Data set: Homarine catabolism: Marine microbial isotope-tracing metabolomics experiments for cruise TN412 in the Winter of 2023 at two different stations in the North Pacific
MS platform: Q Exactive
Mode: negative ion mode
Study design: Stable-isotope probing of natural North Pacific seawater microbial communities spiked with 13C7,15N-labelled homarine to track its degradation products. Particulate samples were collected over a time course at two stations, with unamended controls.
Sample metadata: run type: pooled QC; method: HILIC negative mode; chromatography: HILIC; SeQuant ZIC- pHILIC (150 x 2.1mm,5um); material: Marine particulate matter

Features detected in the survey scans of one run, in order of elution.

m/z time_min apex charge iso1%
85.999 0.08 4.5e5 - -
100.039 0.08 3.1e5 - -
124.015 0.08 2.7e5 - -
128.033 0.08 2.7e5 - -
112.998 0.08 1.7e5 - -
420.865 0.13 4.0e5 - -
137.940 0.13 3.8e5 - -
81.990 0.13 2.8e5 - -
133.944 0.13 2.8e5 - -
189.942 0.14 5.1e5 - -
230.936 0.14 4.6e5 - -
336.901 0.14 4.2e5 - -
378.886 0.14 4.0e5 - -
85.028 0.14 3.8e5 - -
614.802 0.14 3.6e5 - -
568.833 0.14 2.9e5 - -
825.061 0.14 2.7e5 - -
697.107 0.14 2.5e5 3 90
356.904 0.14 2.3e5 - -
454.853 0.14 1.9e5 - -
727.779 0.14 1.8e5 - -
114.935 0.14 1.8e5 - -
277.925 0.14 1.7e5 - -
213.074 0.14 1.3e5 - -
686.277 0.16 5.7e5 - -
663.807 0.16 3.6e5 - -
792.242 0.16 3.4e5 2 51
897.705 0.16 2.7e5 - -
626.128 0.16 2.1e5 - -
548.827 0.16 2.1e5 - -
261.918 0.16 9.7e4 - -
171.067 0.17 3.5e5 - -
754.417 0.17 3.2e5 - -
107.024 0.17 3.0e5 - -
93.008 0.17 2.8e5 - -
746.755 0.17 2.4e5 - -
610.824 0.17 1.9e5 - -
246.942 0.17 1.7e5 - -
116.024 0.17 1.6e5 - -
205.159 0.17 1.6e5 - -
